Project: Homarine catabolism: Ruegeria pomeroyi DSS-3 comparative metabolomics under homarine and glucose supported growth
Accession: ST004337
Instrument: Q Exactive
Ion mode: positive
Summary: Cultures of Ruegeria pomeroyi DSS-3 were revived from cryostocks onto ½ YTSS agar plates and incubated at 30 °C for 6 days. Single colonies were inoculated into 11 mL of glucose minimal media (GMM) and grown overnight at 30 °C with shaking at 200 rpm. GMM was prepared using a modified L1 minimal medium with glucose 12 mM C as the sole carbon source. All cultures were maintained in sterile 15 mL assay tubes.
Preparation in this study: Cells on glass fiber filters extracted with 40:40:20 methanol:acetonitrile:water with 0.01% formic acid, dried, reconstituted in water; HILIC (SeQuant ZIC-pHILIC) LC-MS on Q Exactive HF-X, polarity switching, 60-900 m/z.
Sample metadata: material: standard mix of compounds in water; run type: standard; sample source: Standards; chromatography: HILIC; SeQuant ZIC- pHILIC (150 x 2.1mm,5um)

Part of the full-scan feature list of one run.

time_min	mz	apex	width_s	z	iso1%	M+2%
4.76	106.0866	9.4e4	19	-	-	-
4.76	67.0423	3.9e4	14	-	-	-
4.76	396.3945	3.7e4	21	-	-	-
4.76	392.2874	3.3e4	12	-	-	-
4.78	235.1618	7.1e4	35	-	-	-
4.78	233.0766	3.6e4	30	-	-	-
4.78	112.0621	3.4e4	24	-	-	-
4.79	232.3408	4.6e4	6	-	-	-
4.79	96.0449	4.4e4	12	-	-	-
4.79	130.0500	4.3e4	47	-	-	-
4.79	103.0870	4.1e4	40	-	-	-
4.79	231.9700	2.8e4	9	-	-	-
4.79	133.0635	2.5e4	26	-	-	-
4.81	125.0711	5.5e4	54	-	-	-
4.81	158.0812	5.0e4	42	-	-	-
4.81	109.1016	3.0e4	13	-	-	-
4.82	196.1334	4.2e4	13	-	-	-
4.82	198.1853	3.7e4	46	-	-	-
4.82	400.2440	3.3e4	9	-	-	-
4.82	146.0812	3.3e4	12	-	-	-
4.82	174.1125	3.0e4	17	-	-	-
4.84	268.1041	8.2e4	23	-	-	-
4.84	100.0398	3.7e4	43	-	-	-
4.84	131.0341	2.4e4	38	-	-	-
4.84	134.0965	2.1e4	11	-	-	-
4.85	163.0753	5.3e4	6	-	-	-
4.85	235.0803	4.6e4	46	-	-	-
4.85	86.0324	3.4e4	12	-	-	-
4.85	475.2973	3.0e4	20	-	-	-
4.87	226.1799	5.0e4	5	-	-	-
4.87	284.1970	5.0e4	45	-	-	-
4.87	116.1073	4.9e4	15	-	-	-
4.87	151.1312	4.4e4	24	-	-	-
4.87	277.0949	3.5e4	42	-	-	-
4.89	60.0452	2.0e5	62	-	-	-
4.89	198.1490	4.7e4	45	-	-	-
4.89	391.9606	4.5e4	7	-	-	-
4.92	173.0809	1.2e5	37	-	-	-
4.92	106.0866	1.1e5	29	-	-	-
4.92	144.1019	8.0e4	37	-	-	-
4.93	170.1177	7.0e4	17	-	-	-
4.93	536.1652	6.1e4	19	-	-	-
4.93	212.1434	6.0e4	49	-	-	-
4.93	208.1698	4.3e4	11	-	-	-
4.96	226.8308	4.9e4	14	-	-	-
4.98	136.1453	1.1e5	8	-	-	-
4.98	135.9779	6.9e4	10	-	-	-
4.98	313.1432	4.3e4	7	-	-	-
4.98	135.0544	4.2e4	7	-	-	-
4.98	111.0921	4.0e4	15	-	-	-
4.99	349.1442	1.4e5	21	-	-	-
4.99	135.6501	9.9e4	22	-	-	-
4.99	179.1624	5.2e4	14	-	-	-
4.99	233.0765	4.4e4	7	-	-	-
5.01	94.0405	6.0e4	21	-	-	-
5.01	336.3260	5.4e4	39	-	-	-
5.01	107.0608	3.5e4	25	-	-	-
5.02	290.2687	6.8e4	52	-	-	-
5.04	473.3961	1.2e5	20	-	-	-
5.04	396.3945	4.8e4	14	-	-	-
5.05	136.0913	1.3e5	21	-	-	-
5.05	429.2605	5.6e4	18	-	-	-
5.05	123.8831	5.2e4	26	-	-	-
5.05	133.0762	4.9e4	15	-	-	-
5.07	109.0513	9.4e4	18	-	-	-
5.07	226.1590	5.4e4	165	-	-	-
5.07	112.0761	5.1e4	13	-	-	-
5.08	186.0762	9.4e4	32	-	-	-
5.08	347.1494	9.3e4	21	-	-	-
5.08	239.0102	7.0e4	18	-	-	-
5.08	226.1801	5.7e4	10	-	-	-
5.08	123.9287	4.3e4	37	-	-	-
5.10	95.0245	1.8e5	188	-	-	-
5.10	84.0643	1.6e5	303	-	-	-
5.10	100.1125	1.4e5	42	-	-	-
5.10	147.0028	9.5e4	50	-	-	-
5.10	105.0452	8.2e4	9	-	-	-
5.12	160.0619	2.0e5	22	-	-	-
5.12	136.0323	1.2e5	23	-	-	-
5.12	374.1933	1.0e5	18	-	-	-
5.12	226.8263	5.6e4	18	-	-	-
5.12	174.1125	5.4e4	31	-	-	-
5.12	135.9136	3.5e4	10	-	-	-
5.15	138.0622	1.6e5	23	-	-	-
5.15	329.2800	4.3e4	8	-	-	-
5.16	136.4752	8.7e4	18	-	-	-
5.16	60.0582	8.2e4	114	-	-	-
5.16	212.1434	5.7e4	18	-	-	-
5.16	313.1755	5.0e4	18	-	-	-
5.16	156.1019	4.8e4	18	-	-	-
5.18	114.0916	1.8e5	7	-	-	-
5.19	172.1193	1.1e5	8	-	-	-
5.19	141.0005	7.5e4	62	-	-	-
5.19	93.0452	3.1e4	33	-	-	-
5.21	136.1454	9.4e4	6	-	-	-
5.21	136.4754	6.3e4	7	-	-	-
5.21	75.1005	4.8e4	5	-	-	-
5.22	135.9789	6.7e4	6	-	-	-
5.22	279.1589	4.0e4	8	-	-	-
5.22	171.1381	3.4e4	16	-	-	-
